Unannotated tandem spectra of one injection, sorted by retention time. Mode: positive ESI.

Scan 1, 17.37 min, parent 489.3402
301.2173: 100% | 283.2041: 45% | 302.2183: 30% | 337.2350: 21% | 231.1362: 16% | 255.2160: 13% | 217.1326: 9% | 191.1069: 9% | 338.2286: 8% | 185.1307: 7%

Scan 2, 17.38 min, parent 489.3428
301.2170: 100% | 283.2073: 43% | 255.2140: 40% | 337.2354: 36% | 302.2216: 16% | 231.1380: 15% | 171.1183: 12% | 217.1236: 12% | 284.2041: 11% | 338.2386: 11%

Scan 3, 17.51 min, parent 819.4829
147.0411: 100% | 301.2159: 69% | 283.2100: 60% | 447.2462: 41% | 284.2059: 28% | 302.2106: 17% | 419.2676: 17% | 747.4622: 15% | 448.2559: 15% | 281.1913: 13%

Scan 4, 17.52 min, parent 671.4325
301.2155: 100% | 337.2366: 28% | 283.2059: 26% | 338.2292: 14% | 255.2160: 12% | 217.1193: 9% | 297.1871: 9% | 302.2237: 8% | 331.2179: 7% | 107.0999: 6%

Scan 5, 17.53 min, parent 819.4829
147.0461: 100% | 283.2027: 86% | 301.2141: 69% | 447.2512: 41% | 255.2115: 23% | 148.0465: 17% | 419.2661: 16% | 302.2206: 16% | 284.2204: 16% | 448.2733: 14%

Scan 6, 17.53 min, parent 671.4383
301.2182: 100% | 337.2383: 59% | 283.2094: 45% | 302.2211: 28% | 338.2475: 15% | 255.2116: 14% | 317.2163: 10% | 217.1235: 10% | 284.2134: 9% | 231.1375: 8%

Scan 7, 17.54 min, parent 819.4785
147.0446: 100% | 301.2148: 63% | 283.2033: 53% | 447.2515: 32% | 255.2103: 25% | 302.2239: 17% | 284.2170: 17% | 419.2737: 16% | 148.0488: 11% | 747.4744: 11%

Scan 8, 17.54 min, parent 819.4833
147.0449: 100% | 301.2152: 83% | 283.2050: 50% | 447.2617: 36% | 419.2547: 15% | 148.0499: 14% | 299.2049: 14% | 255.2133: 13% | 448.2703: 13% | 302.2158: 12%

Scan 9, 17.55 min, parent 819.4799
147.0435: 100% | 301.2184: 63% | 447.2614: 37% | 283.2051: 32% | 419.2587: 21% | 255.2123: 18% | 148.0487: 14% | 448.2610: 13% | 299.2017: 12% | 302.2187: 12%

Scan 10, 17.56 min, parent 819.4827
147.0436: 100% | 301.2208: 48% | 283.2038: 37% | 447.2549: 30% | 419.2552: 28% | 255.2073: 19% | 299.2025: 17% | 165.0515: 11% | 448.2541: 10% | 302.2145: 10%

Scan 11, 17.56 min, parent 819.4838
147.0436: 100% | 301.2177: 43% | 447.2530: 38% | 283.2090: 26% | 419.2560: 20% | 165.0558: 16% | 299.1999: 16% | 255.2128: 14% | 448.2551: 12% | 148.0473: 12%

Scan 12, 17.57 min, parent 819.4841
147.0439: 100% | 301.2162: 51% | 447.2549: 36% | 283.2066: 24% | 419.2537: 20% | 255.2089: 14% | 448.2579: 13% | 165.0540: 13% | 299.2015: 11% | 465.2643: 9%

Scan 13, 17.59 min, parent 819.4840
147.0441: 100% | 301.2170: 44% | 447.2531: 37% | 283.2056: 22% | 419.2559: 19% | 255.2110: 13% | 165.0544: 12% | 448.2572: 12% | 299.1977: 10% | 302.2162: 10%

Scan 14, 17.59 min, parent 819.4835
147.0447: 100% | 301.2153: 53% | 447.2529: 42% | 283.2057: 25% | 419.2617: 19% | 255.2086: 15% | 148.0469: 14% | 165.0546: 14% | 448.2573: 12% | 299.1991: 10%

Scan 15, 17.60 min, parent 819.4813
147.0440: 100% | 301.2172: 47% | 447.2537: 36% | 283.2083: 23% | 419.2580: 21% | 448.2542: 15% | 255.2097: 13% | 302.2181: 11% | 148.0500: 10% | 165.0526: 10%

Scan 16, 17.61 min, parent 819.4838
147.0445: 100% | 301.2157: 42% | 447.2544: 35% | 283.2047: 29% | 419.2590: 24% | 448.2556: 14% | 165.0555: 14% | 299.2005: 12% | 148.0466: 11% | 255.2095: 10%

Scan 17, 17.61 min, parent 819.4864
147.0441: 100% | 301.2148: 43% | 447.2526: 34% | 283.2074: 21% | 419.2581: 21% | 255.2107: 17% | 165.0527: 12% | 448.2531: 10% | 148.0467: 9% | 299.2008: 8%

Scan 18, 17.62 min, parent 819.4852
147.0443: 100% | 301.2155: 51% | 447.2545: 39% | 419.2584: 24% | 283.2063: 24% | 165.0540: 12% | 448.2522: 12% | 255.2147: 11% | 299.2047: 11% | 302.2138: 10%

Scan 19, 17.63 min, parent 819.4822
147.0441: 100% | 301.2170: 51% | 447.2505: 31% | 283.2039: 24% | 419.2616: 17% | 165.0546: 13% | 255.2076: 13% | 299.2005: 11% | 148.0457: 10% | 302.2184: 10%

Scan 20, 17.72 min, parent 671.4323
301.2175: 100% | 283.2054: 43% | 337.2360: 42% | 302.2189: 19% | 231.1361: 18% | 255.2131: 16% | 299.2030: 13% | 317.2138: 11% | 338.2446: 9% | 284.2042: 9%

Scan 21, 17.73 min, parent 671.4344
301.2182: 100% | 337.2366: 36% | 283.2068: 33% | 302.2219: 25% | 299.1975: 18% | 255.2107: 14% | 317.2097: 13% | 231.1381: 10% | 217.1230: 7% | 284.2065: 7%

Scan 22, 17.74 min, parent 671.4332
301.2171: 100% | 337.2389: 33% | 283.2055: 31% | 302.2175: 22% | 299.2032: 16% | 255.2073: 14% | 284.2037: 12% | 338.2411: 10% | 317.2115: 9% | 191.1062: 9%

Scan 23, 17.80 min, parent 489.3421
301.2135: 100% | 255.2097: 74% | 283.2042: 59% | 217.1243: 44% | 135.1187: 41% | 284.2030: 24% | 93.0694: 22% | 231.1410: 21% | 302.2590: 19% | 302.2148: 19%

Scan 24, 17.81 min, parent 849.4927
177.0535: 100% | 301.2138: 57% | 477.2620: 24% | 513.2899: 14% | 299.1970: 10% | 178.0591: 10% | 302.2139: 10% | 478.2588: 10% | 283.2003: 10% | 255.2128: 7%

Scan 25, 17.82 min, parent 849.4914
177.0553: 100% | 301.2200: 38% | 477.2661: 22% | 283.2072: 14% | 449.2713: 13% | 513.2870: 12% | 195.0638: 8% | 178.0563: 8% | 302.2205: 7% | 514.2924: 6%

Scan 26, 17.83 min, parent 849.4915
177.0547: 100% | 301.2143: 52% | 477.2597: 19% | 195.0637: 15% | 513.2855: 14% | 302.2190: 13% | 283.2042: 11% | 478.2652: 10% | 514.3085: 9% | 495.2776: 9%

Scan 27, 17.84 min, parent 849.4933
177.0545: 100% | 301.2164: 62% | 477.2673: 26% | 513.2895: 16% | 283.2100: 16% | 478.2658: 13% | 449.2688: 12% | 302.2201: 12% | 255.2148: 10% | 495.2649: 10%

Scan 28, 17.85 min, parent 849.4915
177.0543: 100% | 301.2151: 63% | 477.2649: 28% | 283.2058: 22% | 513.2825: 21% | 178.0566: 18% | 299.2024: 16% | 302.2188: 11% | 255.2077: 11% | 195.0608: 10%

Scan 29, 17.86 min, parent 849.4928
177.0556: 100% | 301.2170: 51% | 477.2603: 25% | 283.2057: 20% | 513.2870: 16% | 449.2708: 15% | 178.0554: 11% | 478.2516: 11% | 255.2160: 10% | 195.0615: 10%

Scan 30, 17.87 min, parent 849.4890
177.0540: 100% | 301.2153: 62% | 477.2630: 27% | 283.2056: 17% | 513.2789: 15% | 178.0585: 14% | 449.2672: 14% | 495.2646: 12% | 299.1979: 10% | 478.2624: 10%

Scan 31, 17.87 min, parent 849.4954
177.0545: 100% | 301.2174: 67% | 283.2047: 22% | 477.2629: 21% | 513.2935: 19% | 178.0550: 13% | 449.2712: 13% | 302.2145: 12% | 478.2672: 11% | 195.0589: 11%

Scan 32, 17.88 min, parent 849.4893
177.0553: 100% | 301.2163: 51% | 477.2664: 22% | 283.2045: 17% | 302.2191: 16% | 513.2840: 14% | 478.2770: 12% | 195.0610: 11% | 299.1996: 9% | 449.2727: 9%

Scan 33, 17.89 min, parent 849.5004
177.0554: 100% | 301.2173: 58% | 477.2649: 26% | 283.2077: 18% | 513.2780: 17% | 299.2012: 13% | 178.0583: 12% | 478.2743: 11% | 449.2658: 9% | 514.2907: 9%

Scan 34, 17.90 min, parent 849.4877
177.0548: 100% | 301.2136: 55% | 477.2610: 30% | 283.2053: 18% | 299.2004: 13% | 513.2948: 10% | 478.2782: 10% | 449.2704: 10% | 495.2715: 8% | 514.2909: 8%

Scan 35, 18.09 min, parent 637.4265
301.2157: 100% | 283.2055: 65% | 302.2206: 48% | 255.2072: 19% | 175.1097: 15% | 199.1438: 14% | 265.1968: 12% | 201.1497: 12% | 245.1507: 11% | 215.1762: 9%

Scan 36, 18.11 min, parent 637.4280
301.2145: 100% | 283.2046: 85% | 302.2148: 26% | 255.2083: 23% | 284.2160: 19% | 175.1097: 16% | 265.2313: 11% | 265.1978: 10% | 225.1711: 9% | 231.1413: 9%

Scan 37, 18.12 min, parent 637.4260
301.2166: 100% | 283.2038: 65% | 302.2178: 21% | 255.2155: 14% | 319.2242: 13% | 175.1105: 12% | 171.1143: 11% | 265.1984: 11% | 109.1021: 10% | 173.0974: 10%

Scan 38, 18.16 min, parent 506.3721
301.2167: 100% | 283.2052: 41% | 135.1177: 24% | 302.2188: 21% | 337.2323: 21% | 95.0846: 18% | 217.1231: 16% | 255.2081: 14% | 231.1395: 11% | 93.0691: 9%

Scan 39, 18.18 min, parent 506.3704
301.2177: 100% | 283.2064: 47% | 337.2378: 38% | 302.2147: 20% | 135.1178: 19% | 255.2168: 19% | 95.0843: 16% | 284.2066: 13% | 338.2512: 13% | 231.1373: 12%

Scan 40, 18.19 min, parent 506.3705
301.2179: 100% | 283.2035: 40% | 337.2430: 34% | 302.2169: 24% | 135.1169: 19% | 255.2123: 18% | 338.2855: 11% | 217.1176: 11% | 93.0689: 9% | 273.2178: 9%

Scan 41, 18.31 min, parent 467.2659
131.0492: 100% | 255.2170: 16% | 132.0533: 14% | 217.1198: 13% | 301.2147: 12% | 103.0532: 9% | 149.0622: 8% | 403.2581: 8% | 171.1154: 7% | 283.2166: 6%

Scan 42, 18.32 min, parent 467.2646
131.0488: 100% | 301.2175: 19% | 255.2094: 18% | 283.2103: 12% | 149.0627: 8% | 132.0510: 7% | 199.1507: 7% | 103.0567: 7% | 403.2546: 6% | 135.1311: 6%

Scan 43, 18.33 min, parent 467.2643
131.0484: 100% | 255.2067: 23% | 132.0516: 17% | 283.2039: 12% | 149.0568: 11% | 301.2126: 9% | 231.1362: 9% | 103.0564: 7% | 93.0707: 6% | 171.1184: 6%

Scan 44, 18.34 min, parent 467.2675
131.0490: 100% | 255.2157: 20% | 103.0529: 14% | 283.1996: 12% | 149.0704: 12% | 301.2248: 9% | 132.0554: 8% | 403.2570: 8% | 205.1269: 7% | 227.1382: 6%

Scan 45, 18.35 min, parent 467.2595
131.0492: 100% | 255.2042: 24% | 132.0516: 19% | 149.0570: 13% | 283.2118: 10% | 199.1528: 9% | 301.2153: 7% | 185.1468: 7% | 227.1552: 5% | 331.1847: 5%

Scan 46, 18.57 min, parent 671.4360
301.2148: 100% | 337.2362: 45% | 283.2058: 38% | 302.2208: 27% | 255.2102: 26% | 338.2376: 15% | 217.1232: 11% | 317.2106: 9% | 231.1402: 9% | 245.1464: 8%

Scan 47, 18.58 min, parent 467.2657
131.0496: 100% | 255.2088: 20% | 283.2100: 14% | 256.2132: 11% | 132.0550: 9% | 103.0549: 7% | 149.0609: 6% | 265.2000: 5% | 171.1233: 5% | 203.1197: 4%

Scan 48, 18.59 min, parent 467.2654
131.0491: 100% | 255.2119: 21% | 283.2086: 15% | 149.0596: 10% | 132.0510: 9% | 301.2162: 9% | 302.2147: 6% | 256.2089: 5% | 103.0556: 5% | 199.1559: 5%

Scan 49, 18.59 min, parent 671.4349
301.2162: 100% | 283.2057: 37% | 337.2363: 27% | 302.2185: 20% | 217.1217: 14% | 255.2083: 13% | 338.2418: 12% | 191.1043: 11% | 284.2038: 11% | 317.2083: 9%

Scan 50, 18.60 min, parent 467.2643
131.0494: 100% | 283.2064: 20% | 255.2125: 19% | 149.0595: 12% | 132.0541: 9% | 171.1182: 8% | 103.0546: 7% | 185.1331: 5% | 284.2061: 5% | 403.2630: 5%

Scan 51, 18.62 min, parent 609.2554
609.2623: 100% | 283.2072: 34% | 554.4301: 8% | 255.2028: 8% | 283.3064: 7% | 592.2891: 7% | 171.1129: 6% | 273.2526: 5% | 284.2047: 5% | 266.2018: 5%

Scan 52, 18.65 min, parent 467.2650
131.0498: 100% | 255.2102: 27% | 283.2036: 17% | 149.0591: 11% | 103.0558: 8% | 132.0517: 8% | 171.1223: 7% | 403.2672: 5% | 217.1269: 4% | 301.2195: 4%

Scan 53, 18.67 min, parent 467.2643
131.0491: 100% | 255.2108: 23% | 283.2028: 13% | 132.0505: 11% | 301.2167: 8% | 103.0542: 8% | 171.1174: 7% | 149.0620: 6% | 145.1006: 6% | 256.2118: 4%

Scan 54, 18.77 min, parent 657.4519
301.2164: 100% | 337.2383: 32% | 283.2061: 31% | 302.2214: 28% | 255.2095: 17% | 285.2178: 15% | 303.2398: 13% | 319.2253: 11% | 338.2447: 10% | 321.2269: 10%

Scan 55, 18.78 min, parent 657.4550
301.2148: 100% | 337.2453: 30% | 283.2079: 25% | 302.2200: 24% | 255.2179: 13% | 338.2401: 13% | 321.2419: 13% | 286.2254: 10% | 284.2106: 9% | 303.2367: 9%

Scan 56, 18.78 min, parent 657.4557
301.2137: 100% | 283.2078: 48% | 337.2380: 42% | 302.2274: 34% | 255.2121: 25% | 285.2170: 18% | 284.2079: 15% | 303.2276: 14% | 323.2163: 14% | 285.2633: 11%

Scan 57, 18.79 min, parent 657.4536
301.2148: 100% | 337.2346: 31% | 283.2055: 30% | 302.2238: 25% | 321.2366: 20% | 285.2264: 19% | 323.2119: 18% | 255.2050: 18% | 303.2310: 16% | 231.1327: 10%

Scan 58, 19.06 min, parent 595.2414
535.2512: 100% | 283.2167: 65%

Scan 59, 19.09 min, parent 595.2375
535.2247: 100% | 536.2274: 92% | 363.6804: 77%

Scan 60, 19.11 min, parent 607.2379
548.2467: 100% | 547.2305: 86% | 67.0694: 83%

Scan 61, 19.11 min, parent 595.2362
294.6399: 100% | 259.2282: 79% | 257.1503: 74%

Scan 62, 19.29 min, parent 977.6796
489.3575: 100% | 490.3613: 25% | 153.1248: 12% | 301.2201: 11% | 171.1376: 9% | 491.3559: 7% | 490.4699: 5% | 109.1052: 5% | 943.8013: 4%

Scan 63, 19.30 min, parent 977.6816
489.3589: 100% | 490.3641: 37% | 491.3698: 13% | 171.1459: 10% | 301.2183: 9% | 153.1292: 8% | 126.1032: 6% | 283.2042: 5%

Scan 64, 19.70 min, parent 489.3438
301.2157: 100% | 283.2066: 39% | 109.0994: 33% | 135.1163: 26% | 255.2079: 22% | 302.2227: 22% | 231.1369: 20% | 265.1994: 12% | 153.1250: 11% | 217.1273: 11%

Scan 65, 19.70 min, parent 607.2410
607.2493: 100% | 547.2325: 18% | 547.2839: 13% | 273.2209: 9% | 548.2374: 7% | 498.7610: 5%

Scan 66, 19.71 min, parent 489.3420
301.2174: 100% | 283.2061: 58% | 135.1165: 36% | 255.2072: 30% | 217.1203: 28% | 109.1018: 26% | 302.2146: 22% | 284.2122: 15% | 153.1262: 15% | 231.1357: 14%

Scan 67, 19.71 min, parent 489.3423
301.2158: 100% | 283.2041: 52% | 135.1163: 34% | 255.2097: 33% | 217.1207: 26% | 231.1337: 23% | 109.1011: 21% | 81.0692: 20% | 302.2205: 16% | 153.1273: 12%

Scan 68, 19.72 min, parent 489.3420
301.2155: 100% | 283.2054: 64% | 302.2183: 29% | 255.2124: 26% | 135.1167: 25% | 109.1020: 23% | 217.1250: 18% | 231.1404: 18% | 153.1289: 17% | 284.2043: 14%

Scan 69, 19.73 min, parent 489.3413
301.2149: 100% | 283.2065: 42% | 109.1011: 28% | 135.1175: 27% | 302.2184: 23% | 255.2124: 21% | 217.1223: 17% | 153.1263: 15% | 284.2048: 13% | 231.1375: 12%

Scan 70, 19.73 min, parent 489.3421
301.2159: 100% | 283.2031: 54% | 135.1170: 30% | 302.2182: 20% | 109.1021: 19% | 255.2090: 19% | 217.1225: 19% | 137.1327: 15% | 284.2089: 15% | 191.1079: 12%

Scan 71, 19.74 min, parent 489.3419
301.2161: 100% | 283.2043: 52% | 255.2092: 25% | 135.1145: 25% | 109.1025: 23% | 302.2197: 20% | 217.1201: 17% | 153.1257: 15% | 137.1323: 12% | 231.1386: 11%

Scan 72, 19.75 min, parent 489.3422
301.2153: 100% | 283.2058: 51% | 255.2087: 24% | 109.1004: 23% | 135.1178: 22% | 217.1211: 20% | 302.2179: 20% | 231.1356: 16% | 153.1278: 14% | 137.1322: 13%

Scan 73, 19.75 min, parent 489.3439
301.2158: 100% | 283.2056: 53% | 135.1171: 27% | 302.2176: 26% | 255.2112: 25% | 109.1000: 24% | 217.1205: 22% | 284.2080: 14% | 231.1396: 13% | 153.1282: 12%

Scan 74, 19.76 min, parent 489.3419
301.2169: 100% | 283.2069: 50% | 255.2113: 25% | 109.1017: 25% | 135.1165: 22% | 302.2218: 16% | 217.1230: 16% | 153.1268: 15% | 231.1386: 14% | 137.1319: 12%

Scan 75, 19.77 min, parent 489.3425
301.2161: 100% | 283.2039: 48% | 135.1163: 34% | 255.2090: 28% | 302.2187: 26% | 109.1013: 23% | 217.1218: 16% | 231.1401: 15% | 153.1274: 13% | 137.1334: 12%

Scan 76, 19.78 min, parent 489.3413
301.2157: 100% | 283.2059: 47% | 255.2094: 26% | 109.1007: 25% | 135.1172: 25% | 302.2188: 18% | 137.1339: 15% | 217.1215: 15% | 284.2079: 15% | 153.1264: 13%

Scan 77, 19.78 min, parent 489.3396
301.2161: 100% | 283.2062: 49% | 135.1178: 30% | 255.2128: 23% | 109.1024: 21% | 302.2174: 19% | 217.1224: 17% | 153.1262: 15% | 231.1401: 14% | 137.1342: 14%

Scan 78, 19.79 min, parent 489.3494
301.2160: 100% | 283.2055: 45% | 135.1171: 31% | 109.1012: 27% | 302.2187: 21% | 255.2111: 17% | 217.1241: 16% | 231.1380: 14% | 153.1263: 14% | 137.1321: 12%

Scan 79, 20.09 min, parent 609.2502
592.3455: 100% | 299.1983: 86% | 591.2867: 81% | 300.2258: 71% | 125.1067: 69% | 607.2637: 67% | 592.2591: 60% | 549.3661: 59% | 171.1209: 54%

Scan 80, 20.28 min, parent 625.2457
565.2433: 100% | 538.3028: 85% | 607.2514: 52% | 289.2773: 41% | 259.2387: 37% | 301.2158: 36% | 539.2674: 36%

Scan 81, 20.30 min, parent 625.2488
538.2595: 100% | 608.2495: 60% | 539.2612: 48% | 565.2418: 37% | 566.2601: 36% | 607.2270: 32% | 521.2776: 31% | 581.2759: 27% | 609.5419: 26% | 307.1998: 26%

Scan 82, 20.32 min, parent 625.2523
608.2677: 100% | 538.2526: 76% | 565.2192: 71% | 538.3180: 66% | 607.2803: 66% | 538.3920: 65% | 301.2200: 61% | 581.2602: 46% | 383.2655: 43% | 215.1581: 41%

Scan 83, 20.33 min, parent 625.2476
538.2471: 100% | 607.2542: 61% | 565.2469: 56% | 608.2621: 56% | 581.2807: 55% | 538.3159: 40% | 448.2528: 30% | 185.1294: 28% | 375.1682: 28% | 571.4940: 28%

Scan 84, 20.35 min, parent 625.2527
608.2881: 100% | 607.2474: 95% | 581.2719: 92% | 492.2460: 87% | 538.2462: 73% | 565.3148: 73% | 503.2416: 72% | 566.2739: 72% | 177.1122: 66% | 338.2369: 65%

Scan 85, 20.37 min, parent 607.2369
547.2866: 100% | 511.4080: 88% | 508.9863: 86%

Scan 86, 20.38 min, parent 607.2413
548.2286: 100% | 547.2408: 94% | 305.0858: 81% | 241.1784: 70% | 549.2918: 62%

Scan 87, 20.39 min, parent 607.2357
547.2071: 100% | 547.3073: 86%

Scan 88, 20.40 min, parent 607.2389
547.2692: 100% | 548.2590: 100% | 519.1700: 90% | 528.0405: 88% | 333.2363: 83% | 345.0894: 83%

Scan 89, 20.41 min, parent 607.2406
547.2296: 100% | 169.1287: 51% | 548.2491: 51%

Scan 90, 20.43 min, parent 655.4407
301.2143: 100% | 283.2066: 45% | 302.2181: 25% | 299.2010: 17% | 255.2086: 16% | 217.1219: 14% | 284.2080: 13% | 281.1933: 10% | 583.3994: 8% | 655.4486: 8%

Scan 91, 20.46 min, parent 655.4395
301.2149: 100% | 283.2054: 64% | 302.2184: 37% | 255.2100: 28% | 281.1890: 28% | 284.2120: 16% | 299.1975: 16% | 655.4462: 9% | 265.1907: 9% | 317.2097: 7%

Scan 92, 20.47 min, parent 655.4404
301.2167: 100% | 283.2080: 42% | 255.2090: 19% | 302.2200: 17% | 281.1887: 15% | 284.2050: 14% | 217.1192: 11% | 299.2018: 10% | 245.1536: 8% | 231.1358: 6%

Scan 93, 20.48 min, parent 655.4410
301.2160: 100% | 283.2044: 52% | 302.2220: 20% | 281.1914: 17% | 255.2110: 16% | 284.2053: 8% | 217.1254: 8% | 299.1947: 7% | 265.1948: 6% | 231.1387: 6%

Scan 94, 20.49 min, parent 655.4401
301.2183: 100% | 283.2056: 40% | 302.2205: 20% | 281.1898: 14% | 255.2124: 13% | 299.1990: 13% | 231.1355: 9% | 284.2102: 7% | 265.1946: 6% | 217.1257: 6%

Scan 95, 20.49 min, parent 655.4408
301.2153: 100% | 283.2071: 44% | 281.1873: 19% | 255.2083: 18% | 302.2173: 17% | 299.1999: 13% | 217.1198: 9% | 655.4498: 9% | 285.2254: 5% | 284.2163: 5%

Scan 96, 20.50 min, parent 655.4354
301.2161: 100% | 283.2038: 39% | 281.1918: 18% | 302.2205: 16% | 255.2092: 15% | 284.2115: 14% | 299.2025: 13% | 273.2209: 11% | 282.2037: 7% | 655.4278: 7%

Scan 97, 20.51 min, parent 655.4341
301.2159: 100% | 283.2046: 41% | 281.1846: 18% | 255.2123: 17% | 217.1246: 13% | 302.2209: 11% | 284.2100: 10% | 299.2000: 10% | 282.1948: 9% | 231.1387: 8%

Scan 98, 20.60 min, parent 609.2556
591.2350: 100% | 531.2422: 66% | 607.2695: 60% | 292.1797: 35% | 590.4592: 31% | 113.0627: 31%

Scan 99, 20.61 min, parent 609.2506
591.2620: 100% | 592.2700: 34% | 593.3329: 16% | 301.2659: 15% | 197.0911: 15% | 592.3588: 14%

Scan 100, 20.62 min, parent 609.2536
591.2553: 100% | 592.2642: 59% | 531.2273: 24% | 559.2275: 21% | 549.2375: 12% | 490.2249: 12% | 560.2558: 11% | 271.1586: 10%

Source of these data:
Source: Eremophila georgei
Instrument: micrOTOF-Q II
Preparation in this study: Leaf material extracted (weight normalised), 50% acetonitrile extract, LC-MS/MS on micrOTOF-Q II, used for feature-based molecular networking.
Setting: eremean
Material: leaf extract
Phylogenetic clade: h12
Title: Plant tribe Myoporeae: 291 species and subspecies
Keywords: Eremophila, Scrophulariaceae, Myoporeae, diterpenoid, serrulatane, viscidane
